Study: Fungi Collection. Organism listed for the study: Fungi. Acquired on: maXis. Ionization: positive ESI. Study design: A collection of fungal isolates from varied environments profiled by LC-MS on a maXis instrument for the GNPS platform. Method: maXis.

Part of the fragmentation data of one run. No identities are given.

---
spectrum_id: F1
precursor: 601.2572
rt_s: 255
mz: [152.0687, 167.0644, 168.0659, 182.0767, 203.1036, 213.1633, 225.0772, 226.0881, 229.0258, 229.0532, 237.0576, 255.1740, 259.1655, 273.1335, 281.1432, 282.1500, 296.1442, 311.1551, 312.1553, 315.1861, 325.0832, 327.1235, 337.6696, 341.1586, 343.1123, 344.1119, 345.1025, 359.0769, 361.1089, 362.1262, 393.1719, 393.6750, 601.2591]
abundance: [5, 11, 8, 7, 4, 5, 18, 6, 5, 8, 5, 7, 7, 5, 6, 13, 17, 13, 5, 5, 5, 5, 7, 10, 100, 29, 9, 9, 18, 6, 5, 5, 9]

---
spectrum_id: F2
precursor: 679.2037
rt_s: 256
mz: [141.0240, 144.1049, 153.0066, 159.0993, 168.0829, 170.0722, 215.1131, 231.0916, 233.0194, 243.1676, 251.0183, 269.0357, 281.0395, 287.0304, 287.0612, 315.0843, 333.0954, 334.0802, 343.1057, 351.1008, 352.0992, 359.0849, 360.0855, 362.1320, 365.1068, 369.1142, 377.0886, 378.0985, 379.0911, 395.0915, 427.2349, 501.2888, 565.1469, 599.2688, 643.1739, 679.1959]
abundance: [6, 10, 7, 8, 7, 13, 8, 14, 15, 8, 10, 10, 7, 9, 8, 17, 21, 9, 6, 15, 13, 45, 10, 8, 9, 11, 67, 27, 9, 27, 8, 8, 8, 8, 8, 100]

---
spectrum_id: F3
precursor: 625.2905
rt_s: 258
mz: [102.0536, 102.0934, 110.0580, 116.1035, 128.0708, 133.0965, 144.0808, 144.0980, 145.0981, 146.0741, 146.1003, 153.0984, 160.0993, 161.0921, 162.0825, 207.0608, 243.1615, 255.1726, 271.1557, 272.1696, 275.1076, 285.0948, 303.0989, 303.1270, 305.1693, 306.1523, 306.1757, 307.1608, 308.1507, 319.1964, 321.1087, 321.1422, 343.0899, 343.1187, 397.1108, 486.2362]
abundance: [7, 9, 7, 9, 4, 4, 4, 4, 23, 6, 4, 3, 3, 25, 4, 9, 8, 3, 6, 3, 5, 4, 6, 8, 100, 9, 15, 7, 3, 3, 3, 8, 4, 4, 4, 4]

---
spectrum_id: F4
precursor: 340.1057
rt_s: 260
mz: [195.0563, 197.9503, 207.0652, 220.0452, 229.0437, 240.2348, 251.1673, 253.0742, 261.1164, 265.0285, 275.1321, 285.1055, 303.1172, 304.1331, 321.1106, 321.1435, 322.1353, 340.1071]
abundance: [44, 24, 100, 18, 35, 22, 19, 44, 26, 21, 16, 21, 31, 49, 45, 50, 23, 22]

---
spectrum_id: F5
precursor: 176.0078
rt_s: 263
mz: [89.9756, 90.9861, 97.9946, 98.9934, 99.9863, 100.9965, 107.0008, 107.9936, 108.9972, 116.0048, 116.9991, 118.0066, 125.0085, 126.0125, 131.0009, 135.9855, 137.0003, 137.0374, 137.1157, 137.9962, 138.9969, 140.0103, 145.9659, 146.0075, 147.0058, 147.0482, 148.0015, 148.9989]
abundance: [4, 4, 43, 6, 9, 3, 68, 3, 4, 98, 6, 6, 12, 4, 3, 5, 56, 5, 3, 6, 5, 3, 3, 100, 11, 3, 3, 4]

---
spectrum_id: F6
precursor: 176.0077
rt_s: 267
mz: [90.9888, 97.9941, 98.9885, 99.9951, 107.0000, 107.9935, 108.9938, 115.8646, 116.0062, 116.0446, 117.0044, 117.9952, 125.0102, 136.9602, 137.0010, 138.0011, 146.0071, 147.0038, 148.0044, 155.0130]
abundance: [3, 37, 11, 4, 80, 14, 5, 3, 100, 2, 14, 5, 17, 3, 50, 15, 77, 12, 6, 3]

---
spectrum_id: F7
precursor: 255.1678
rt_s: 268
mz: [101.9494, 111.0589, 122.0842, 125.0701, 126.0906, 136.0779, 139.0535, 139.0888, 145.0738, 147.0891, 148.0833, 149.0656, 151.0905, 153.1043, 161.0693, 162.0738, 164.0827, 165.1030, 175.0832, 176.0953, 181.0895, 193.0947, 194.1008, 195.1102, 205.1331, 207.1121, 207.1506, 208.0975, 208.1170, 209.1178, 222.1358, 227.0850, 237.1556, 238.1572, 253.1869, 255.1674]
abundance: [3, 3, 3, 5, 3, 4, 7, 4, 3, 4, 7, 4, 4, 3, 5, 3, 3, 7, 9, 7, 3, 28, 6, 6, 3, 7, 4, 4, 3, 3, 5, 4, 100, 22, 3, 6]

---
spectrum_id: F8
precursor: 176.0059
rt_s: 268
mz: [97.9949, 98.9900, 99.9880, 101.0041, 102.9519, 106.9993, 107.9926, 108.9945, 110.9950, 116.0047, 116.1380, 117.0054, 117.9981, 125.0100, 129.9930, 137.0013, 138.0010, 138.9956, 146.0073, 147.0027, 147.9986, 155.0116]
abundance: [35, 5, 4, 5, 2, 60, 10, 7, 3, 100, 2, 8, 4, 18, 3, 60, 7, 4, 86, 13, 4, 2]

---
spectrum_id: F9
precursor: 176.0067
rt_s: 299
mz: [54.0623, 90.9844, 97.9950, 98.9952, 99.9893, 100.9309, 101.0038, 107.0000, 107.9955, 109.0012, 116.0058, 117.0028, 118.0001, 125.0094, 129.0031, 136.9994, 137.9979, 138.9818, 146.0069, 147.0005, 148.0047]
abundance: [4, 5, 62, 15, 5, 3, 4, 67, 7, 6, 97, 8, 5, 25, 5, 71, 14, 3, 100, 13, 3]

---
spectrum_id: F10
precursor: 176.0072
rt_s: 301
mz: [89.9778, 90.9850, 97.9945, 98.9921, 99.9874, 101.0083, 106.9986, 107.9962, 116.0053, 117.0006, 125.0089, 134.9786, 136.9998, 137.9989, 138.9968, 139.9936, 146.0054, 147.0061, 147.9982]
abundance: [4, 4, 45, 12, 8, 4, 77, 5, 100, 13, 15, 5, 67, 11, 8, 7, 52, 18, 3]

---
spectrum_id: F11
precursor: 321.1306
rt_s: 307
mz: [134.9795, 149.9652, 152.9864, 162.9713, 164.9655, 166.9668, 180.9800, 181.9975, 182.9680, 198.9934, 240.9843, 242.0024, 242.9741]
abundance: [8, 8, 5, 100, 10, 5, 31, 13, 5, 8, 28, 5, 12]

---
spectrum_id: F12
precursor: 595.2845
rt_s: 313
mz: [153.0479, 164.0677, 167.0702, 210.0677, 210.0916, 253.0865, 309.1383, 310.1450, 519.5056, 528.4956, 528.5060, 537.4632]
abundance: [7, 7, 15, 5, 6, 9, 100, 18, 7, 10, 9, 6]

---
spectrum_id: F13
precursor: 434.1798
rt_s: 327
mz: [119.0855, 135.0785, 170.0705, 177.0882, 285.0423, 345.0487, 358.0852, 367.1686, 374.0710, 395.1368, 415.1913]
abundance: [45, 60, 56, 100, 38, 58, 39, 40, 37, 37, 36]

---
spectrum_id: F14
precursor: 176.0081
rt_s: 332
mz: [89.9773, 97.9949, 98.9965, 99.9934, 100.9957, 106.9984, 107.0717, 107.9955, 108.9917, 116.0058, 117.0013, 118.0001, 125.0124, 126.0123, 134.9721, 137.0003, 137.9962, 138.9942, 146.0070, 147.0059, 148.0052, 155.0069]
abundance: [3, 37, 7, 3, 6, 48, 3, 7, 6, 100, 8, 3, 11, 3, 3, 70, 18, 3, 49, 15, 5, 4]

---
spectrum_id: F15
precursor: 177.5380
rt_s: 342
mz: [89.9849, 90.9809, 97.9946, 98.9911, 99.9881, 101.0015, 106.9987, 107.9955, 108.9982, 115.9784, 116.0036, 117.0014, 118.0016, 118.9365, 119.0013, 125.0095, 126.0068, 129.9928, 134.9753, 137.0005, 137.9988, 138.0334, 138.9902, 140.0121, 146.0051, 147.0040, 147.9557, 148.0806, 159.0082]
abundance: [6, 3, 48, 7, 9, 29, 62, 14, 4, 4, 100, 17, 7, 3, 3, 10, 7, 4, 6, 65, 16, 3, 5, 11, 82, 23, 5, 4, 7]

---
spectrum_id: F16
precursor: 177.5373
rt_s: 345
mz: [90.9875, 97.9939, 98.9904, 101.0035, 101.9905, 107.0003, 107.9942, 109.9938, 110.0089, 115.0062, 116.0064, 117.0010, 118.9458, 120.0020, 125.0134, 129.9941, 132.0809, 136.9980, 138.0004, 138.9987, 140.0060, 146.0056, 147.0080, 148.0051]
abundance: [3, 58, 4, 22, 5, 58, 16, 8, 4, 5, 96, 18, 4, 5, 13, 4, 5, 40, 18, 6, 12, 100, 9, 17]

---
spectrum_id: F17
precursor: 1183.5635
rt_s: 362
mz: [113.0961, 196.1703, 216.0497, 226.0438, 244.0486, 262.0553, 281.1147, 299.1206, 317.1325, 318.1375, 319.1546, 329.1268, 343.1135, 356.1062, 361.1173, 369.1374, 370.1100, 374.1034, 385.1205, 399.1076, 403.1172, 455.1723, 468.1749, 468.2064, 486.1913, 512.1789, 530.1950, 611.2523, 612.2548, 613.2158, 629.2681, 630.2658, 631.2760, 897.3882, 897.4336, 898.4052]
abundance: [14, 20, 15, 36, 17, 22, 13, 16, 20, 13, 11, 12, 21, 22, 13, 18, 11, 21, 14, 11, 21, 13, 16, 11, 11, 25, 15, 38, 26, 12, 100, 46, 17, 20, 30, 13]

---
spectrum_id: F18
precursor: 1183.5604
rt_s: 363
mz: [196.1698, 216.0482, 226.0376, 244.0459, 262.0425, 262.0640, 280.0671, 299.1204, 317.1246, 317.1367, 325.0743, 325.1073, 343.1192, 344.1024, 356.0965, 369.1279, 370.0935, 374.1145, 381.0973, 385.0910, 413.1043, 423.1506, 468.1849, 512.1782, 513.1709, 579.2740, 597.2181, 611.2166, 611.2514, 612.2365, 629.2648, 630.2126, 630.2795, 631.2747, 897.4195, 899.4374]
abundance: [11, 11, 21, 17, 11, 19, 15, 21, 16, 16, 11, 19, 12, 10, 10, 11, 10, 30, 10, 14, 14, 19, 10, 22, 10, 15, 10, 27, 48, 17, 100, 21, 30, 11, 32, 10]

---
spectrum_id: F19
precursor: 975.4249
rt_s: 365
mz: [134.9704, 148.9935, 167.0062, 196.1631, 198.0355, 226.0411, 244.0450, 248.0716, 262.0569, 280.0478, 280.0740, 281.1199, 299.1218, 304.0496, 309.1156, 317.1435, 322.0609, 325.0778, 327.0898, 343.1230, 356.1035, 370.1090, 403.1215, 421.1296, 468.2034, 512.1844, 531.2169, 567.2792, 611.2493, 612.2510, 613.2667, 629.2613, 630.2717, 689.2703, 690.2686, 691.2825]
abundance: [15, 15, 14, 14, 13, 34, 34, 12, 31, 17, 16, 12, 25, 28, 13, 18, 21, 18, 11, 12, 26, 12, 23, 29, 15, 17, 13, 11, 36, 17, 12, 56, 24, 100, 28, 14]

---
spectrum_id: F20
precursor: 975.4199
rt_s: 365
mz: [159.0358, 167.0069, 196.1681, 197.0578, 218.0735, 226.0368, 244.0441, 262.0590, 280.0646, 281.1125, 299.1169, 304.0482, 309.1067, 317.1346, 322.0614, 325.1086, 327.1215, 343.1201, 356.0958, 374.1166, 385.1304, 403.1170, 421.1335, 455.1848, 468.1637, 468.1972, 486.2222, 512.1790, 611.2598, 612.2687, 613.2632, 629.2723, 630.2505, 689.2717, 690.2722, 691.2278]
abundance: [18, 21, 15, 16, 15, 36, 31, 37, 14, 25, 31, 42, 14, 22, 32, 21, 14, 21, 15, 16, 22, 25, 33, 13, 16, 19, 15, 27, 54, 15, 15, 81, 33, 100, 33, 17]

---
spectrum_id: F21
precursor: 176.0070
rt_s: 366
mz: [91.0453, 97.9916, 98.9933, 100.9954, 106.9975, 107.9967, 108.9978, 116.0067, 116.9992, 125.0099, 126.0066, 136.9970, 137.9975, 146.0072, 147.0061, 157.0951]
abundance: [8, 19, 10, 6, 53, 7, 9, 100, 7, 5, 7, 20, 6, 41, 8, 12]

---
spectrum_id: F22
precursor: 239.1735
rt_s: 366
mz: [97.0773, 123.0708, 125.0719, 134.9787, 137.0718, 137.8272, 147.0965, 148.0636, 148.0937, 149.0704, 151.0808, 153.0638, 162.1094, 162.9704, 163.0826, 164.0891, 165.0555, 175.0571, 177.9885, 178.1064, 179.1115, 180.1124, 191.1142, 195.1013, 196.1233, 197.1219, 205.1351, 207.1062, 221.1526, 237.1546, 239.1740]
abundance: [2, 3, 14, 4, 3, 3, 2, 4, 4, 4, 2, 21, 4, 4, 6, 4, 3, 3, 4, 4, 4, 3, 4, 6, 4, 4, 2, 4, 4, 11, 100]

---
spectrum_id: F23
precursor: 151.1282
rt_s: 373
mz: [107.0771, 108.0185, 120.0778, 129.0112, 134.0960, 135.1014, 136.1048, 138.0156, 151.1283]
abundance: [11, 13, 6, 11, 41, 100, 24, 15, 23]

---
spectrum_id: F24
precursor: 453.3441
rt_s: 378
mz: [137.1331, 175.1222, 176.1276, 191.1454, 211.0923, 239.1755, 240.1773, 261.2021, 276.1390, 279.2281, 280.2372, 296.1329, 339.1700, 376.1282, 377.2196, 377.7111, 386.2266, 391.1194, 393.1425, 395.1383, 451.2148, 453.3452]
abundance: [6, 100, 25, 6, 8, 10, 6, 6, 5, 20, 11, 6, 6, 5, 18, 6, 16, 7, 6, 13, 14, 49]

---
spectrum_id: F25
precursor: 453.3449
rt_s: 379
mz: [95.0810, 107.0926, 109.1016, 123.1244, 127.0680, 131.0891, 137.1278, 149.1368, 159.0971, 159.1171, 160.0939, 175.1230, 176.1256, 177.1318, 182.1294, 207.1218, 209.1264, 224.0908, 238.1076, 239.1777, 276.1490, 279.2269, 280.2072, 280.2373, 306.1451, 313.1377, 331.1505, 333.1529, 373.2161, 377.2041, 386.2152, 386.7189, 393.0942, 395.1328, 433.1406, 453.3486]
abundance: [6, 5, 3, 3, 3, 3, 3, 3, 3, 6, 3, 100, 13, 3, 3, 3, 3, 4, 4, 7, 3, 16, 7, 5, 5, 3, 3, 5, 4, 3, 8, 3, 4, 5, 5, 26]

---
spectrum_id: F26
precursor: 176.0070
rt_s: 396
mz: [97.9946, 98.9859, 99.9890, 100.9943, 106.9992, 107.9982, 108.9879, 116.0056, 117.0057, 118.0021, 125.0112, 134.9766, 136.9997, 138.0020, 138.9947, 146.0054, 147.0038, 147.9980, 156.9671]
abundance: [45, 7, 9, 6, 100, 19, 13, 90, 19, 7, 30, 9, 75, 37, 11, 81, 11, 7, 6]

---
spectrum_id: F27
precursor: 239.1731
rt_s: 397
mz: [79.0102, 95.0633, 109.0779, 111.0519, 121.0717, 126.0795, 136.1019, 137.0644, 139.0566, 139.0869, 148.1051, 153.0660, 153.1014, 162.1332, 162.9707, 163.0865, 164.0912, 165.1034, 167.0795, 168.0838, 173.0972, 179.1103, 180.1256, 180.9817, 181.0940, 189.1395, 195.1097, 196.1152, 198.9900, 204.1220, 206.1344, 209.1271, 221.1618, 223.1421, 237.1558, 239.1732]
abundance: [3, 3, 2, 3, 3, 2, 3, 3, 4, 3, 3, 2, 2, 2, 5, 8, 3, 2, 32, 3, 2, 5, 4, 5, 3, 3, 3, 3, 3, 2, 2, 3, 5, 2, 11, 100]

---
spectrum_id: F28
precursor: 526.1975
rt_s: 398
mz: [122.0580, 182.0766, 217.1115, 238.1198, 238.1852, 260.1054, 264.0562, 282.0763, 292.0906, 446.1225, 526.2001]
abundance: [21, 12, 16, 66, 10, 27, 16, 25, 100, 10, 30]

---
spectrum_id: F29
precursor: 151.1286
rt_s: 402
mz: [91.0562, 100.0127, 108.0030, 108.0186, 120.0818, 122.1012, 134.0927, 135.1008, 136.1051, 138.0140, 139.0142, 148.1171, 151.1313]
abundance: [6, 6, 6, 6, 10, 5, 23, 100, 13, 5, 5, 4, 31]

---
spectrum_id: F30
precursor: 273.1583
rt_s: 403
mz: [99.0545, 108.0867, 109.0255, 111.0536, 112.0538, 120.0793, 123.0633, 125.0662, 134.9744, 135.0857, 136.0767, 137.0595, 139.0495, 150.9962, 152.1001, 153.0672, 154.0794, 163.0855, 167.1177, 183.1084, 195.1068, 196.1118, 201.1031, 210.9891, 213.0654, 214.9819, 229.0953, 243.0526, 253.1359, 254.1602, 271.1600, 273.1584]
abundance: [5, 6, 4, 16, 4, 4, 5, 8, 4, 5, 7, 7, 13, 5, 5, 9, 4, 7, 7, 7, 15, 5, 6, 4, 5, 5, 9, 4, 4, 5, 12, 100]

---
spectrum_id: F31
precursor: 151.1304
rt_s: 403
mz: [107.0710, 120.0804, 129.0031, 134.0951, 135.1031, 136.1040, 138.0118, 151.1270]
abundance: [9, 12, 7, 37, 100, 11, 9, 29]

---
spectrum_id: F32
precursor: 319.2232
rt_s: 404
mz: [162.9724, 163.0880, 164.9713, 167.0791, 180.9823, 181.1071, 181.9868, 198.9972, 209.1405, 239.1741, 240.1828, 240.9850, 241.1405, 241.1680, 241.9888, 242.9766]
abundance: [100, 8, 11, 13, 36, 6, 10, 10, 5, 86, 17, 33, 5, 8, 16, 9]

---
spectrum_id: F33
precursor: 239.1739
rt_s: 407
mz: [107.0752, 109.0785, 111.0567, 121.0748, 125.0666, 134.9854, 135.0545, 136.0826, 136.0968, 137.0669, 139.0857, 147.0954, 151.1125, 152.0607, 152.0867, 161.0950, 162.9723, 163.0818, 164.0953, 166.1021, 167.0801, 168.0779, 174.1214, 178.1014, 179.1201, 180.9784, 181.0972, 182.1046, 191.1074, 195.1250, 196.1217, 209.1197, 211.1890, 221.1678, 237.1578, 239.1749]
abundance: [4, 4, 10, 4, 4, 3, 3, 4, 5, 8, 5, 6, 3, 4, 4, 4, 13, 5, 8, 3, 29, 4, 3, 4, 10, 4, 8, 3, 7, 3, 4, 3, 3, 6, 8, 100]

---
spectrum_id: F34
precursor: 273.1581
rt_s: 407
mz: [99.0521, 108.0867, 111.0386, 111.0581, 120.0816, 125.0678, 131.0874, 136.0721, 139.0466, 139.0885, 140.0491, 145.0757, 152.0313, 153.0620, 154.0770, 179.0078, 179.0657, 180.0927, 183.1028, 183.1224, 184.1115, 186.0850, 195.0653, 195.1085, 201.1027, 211.1107, 213.0912, 229.0990, 230.1016, 236.0962, 237.1552, 254.1507, 258.1409, 271.0828, 271.1572, 273.1597]
abundance: [7, 10, 6, 19, 6, 13, 5, 8, 10, 9, 6, 6, 8, 14, 6, 5, 9, 6, 9, 12, 9, 6, 7, 12, 6, 12, 6, 8, 5, 8, 5, 8, 5, 5, 18, 100]

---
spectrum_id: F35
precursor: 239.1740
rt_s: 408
mz: [110.0509, 111.0561, 123.0605, 129.0553, 136.0939, 137.0695, 139.0541, 139.0810, 147.0852, 148.0912, 151.1228, 152.0564, 153.0676, 162.9720, 163.0841, 167.0806, 168.0862, 175.0695, 177.0939, 178.1102, 179.1187, 180.9845, 181.1006, 182.0899, 191.1087, 194.1103, 196.1078, 196.1249, 209.1220, 215.0914, 221.1432, 221.1754, 222.1309, 236.9849, 237.1639, 239.1728]
abundance: [4, 7, 3, 4, 6, 4, 3, 19, 3, 5, 5, 3, 5, 16, 7, 39, 6, 4, 5, 7, 12, 5, 5, 3, 5, 4, 7, 6, 5, 3, 5, 5, 5, 3, 13, 100]

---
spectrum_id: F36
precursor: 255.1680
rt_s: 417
mz: [101.9448, 111.0581, 116.0077, 125.0658, 126.0756, 137.0735, 139.0494, 151.0911, 152.0963, 153.0667, 154.0648, 154.1157, 165.1005, 167.0804, 167.1172, 171.0999, 180.0656, 180.0895, 193.1047, 195.1142, 195.1511, 196.1171, 197.1222, 209.1625, 210.1639, 212.1537, 223.1339, 237.1600, 238.1668, 239.1748, 253.1526, 255.1677]
abundance: [4, 16, 4, 19, 4, 9, 6, 7, 4, 61, 11, 4, 4, 10, 11, 7, 4, 6, 6, 14, 8, 20, 4, 18, 9, 7, 10, 5, 7, 11, 7, 100]

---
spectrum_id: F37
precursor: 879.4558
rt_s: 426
mz: [277.1181, 293.1160, 295.1291, 309.1051, 311.1261, 313.1390, 326.1098, 329.1343, 330.1372, 331.1484, 347.1463, 348.1568, 371.1293, 389.1414, 390.1461, 391.1326, 407.1499, 408.1513, 445.2077, 503.2642, 503.2939, 521.2987, 529.2710, 547.2772, 548.2793, 565.2808, 566.2774, 583.3036, 625.2902, 626.2872, 627.2921, 643.3020, 801.4387, 802.4120, 802.4507, 819.4494]
abundance: [11, 26, 13, 6, 27, 15, 5, 30, 6, 15, 24, 5, 35, 60, 17, 5, 15, 5, 6, 5, 5, 7, 15, 27, 11, 21, 8, 7, 100, 41, 12, 11, 28, 15, 11, 6]

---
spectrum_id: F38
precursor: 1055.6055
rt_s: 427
mz: [277.1202, 293.1164, 295.1319, 296.1389, 308.1013, 309.1056, 311.1262, 313.1398, 326.1159, 327.1233, 329.1400, 331.1525, 347.1456, 445.2109, 503.2835, 504.2914, 509.2243, 521.3026, 522.2965, 529.2661, 530.2727, 533.2625, 546.2760, 547.2819, 548.2830, 549.2811, 564.2855, 565.2882, 566.2961, 583.2997, 801.4428, 802.4453, 803.4431, 804.4404, 819.4550, 820.4530]
abundance: [10, 9, 12, 3, 3, 3, 9, 11, 5, 3, 9, 8, 7, 3, 9, 3, 3, 12, 4, 18, 7, 3, 3, 47, 15, 3, 4, 18, 6, 4, 100, 36, 10, 3, 13, 7]

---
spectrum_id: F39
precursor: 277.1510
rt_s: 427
mz: [123.0770, 151.1103, 198.1080, 217.0838, 218.0915, 231.1111, 235.1665, 259.1350, 260.1509, 261.1565, 262.1487, 277.1497]
abundance: [7, 6, 11, 9, 9, 16, 5, 13, 100, 12, 6, 8]

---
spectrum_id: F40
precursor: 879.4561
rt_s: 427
mz: [277.1246, 293.1166, 294.1230, 295.1282, 308.0996, 309.1121, 311.1277, 312.1310, 313.1377, 326.1211, 329.1353, 330.1436, 331.1473, 332.1565, 347.1492, 348.1391, 371.1288, 372.1270, 389.1388, 390.1445, 407.1558, 408.1544, 521.3002, 529.2702, 530.2681, 547.2720, 548.2832, 565.2830, 583.2927, 625.2943, 626.2957, 627.2899, 643.2944, 801.4451, 802.4474, 819.4453]
abundance: [6, 17, 4, 8, 4, 6, 21, 4, 10, 5, 21, 4, 11, 5, 17, 5, 32, 8, 57, 12, 13, 6, 7, 7, 5, 22, 8, 17, 5, 100, 30, 15, 11, 25, 9, 7]
